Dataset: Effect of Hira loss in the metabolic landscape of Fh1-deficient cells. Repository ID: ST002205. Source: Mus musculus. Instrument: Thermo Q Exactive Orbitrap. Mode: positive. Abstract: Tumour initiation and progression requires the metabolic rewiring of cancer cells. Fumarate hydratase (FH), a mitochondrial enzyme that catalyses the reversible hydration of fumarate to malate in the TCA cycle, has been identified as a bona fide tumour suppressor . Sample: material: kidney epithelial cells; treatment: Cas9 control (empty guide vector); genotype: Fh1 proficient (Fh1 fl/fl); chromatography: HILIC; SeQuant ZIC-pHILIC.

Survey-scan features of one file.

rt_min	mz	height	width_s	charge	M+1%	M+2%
0.16	90.091	1.7e6	8	-	-	-
0.16	98.984	3.1e5	18	-	-	-
0.36	79.021	1.9e6	12	-	-	-
0.38	212.077	2.3e5	26	-	-	-
0.40	210.197	2.8e5	41	-	-	-
0.54	79.021	2.1e6	6	-	-	-
0.56	98.983	3.1e5	6	-	-	-
0.60	79.021	2.7e6	13	-	-	-
0.60	90.091	2.5e6	19	-	-	-
0.60	212.085	1.3e6	58	-	-	-
0.73	88.076	2.5e6	33	1	5	-
0.73	102.128	1.1e6	21	-	-	-
0.73	446.167	5.7e5	52	-	-	-
0.73	120.065	3.5e5	46	-	-	-
0.73	461.138	3.4e5	44	1	24	-
0.73	212.078	3.2e5	38	-	-	-
0.73	447.159	2.7e5	42	-	-	-
0.75	657.254	2.8e5	42	-	-	-
0.77	212.117	2.5e5	31	-	-	-
0.81	79.021	2.7e6	25	-	-	-
0.97	90.091	1.8e6	14	-	-	-
0.97	212.087	1.1e6	42	-	-	-
0.99	339.620	2.3e5	45	-	-	-
1.07	656.251	7.7e5	60	-	-	-
1.07	291.101	3.9e5	11	-	-	-
1.11	423.182	2.6e6	55	1	15	9
1.11	102.128	8.0e5	15	-	-	-
1.11	405.199	5.7e5	57	-	-	-
1.13	275.103	2.6e5	61	-	-	-
1.14	315.158	1.1e6	44	1	13	-
1.18	486.280	2.6e5	16	-	-	-
1.22	520.354	2.5e6	6	-	-	-
1.22	337.273	5.6e5	6	-	-	-
1.22	363.289	4.1e5	7	-	-	-
1.22	884.541	3.6e5	5	-	-	-
1.22	422.183	3.1e5	7	-	-	-
1.22	506.205	2.9e5	4	-	-	-
1.22	438.178	2.8e5	8	-	-	-
1.22	336.147	2.7e5	11	-	-	-
1.24	339.289	2.5e6	6	1	22	-
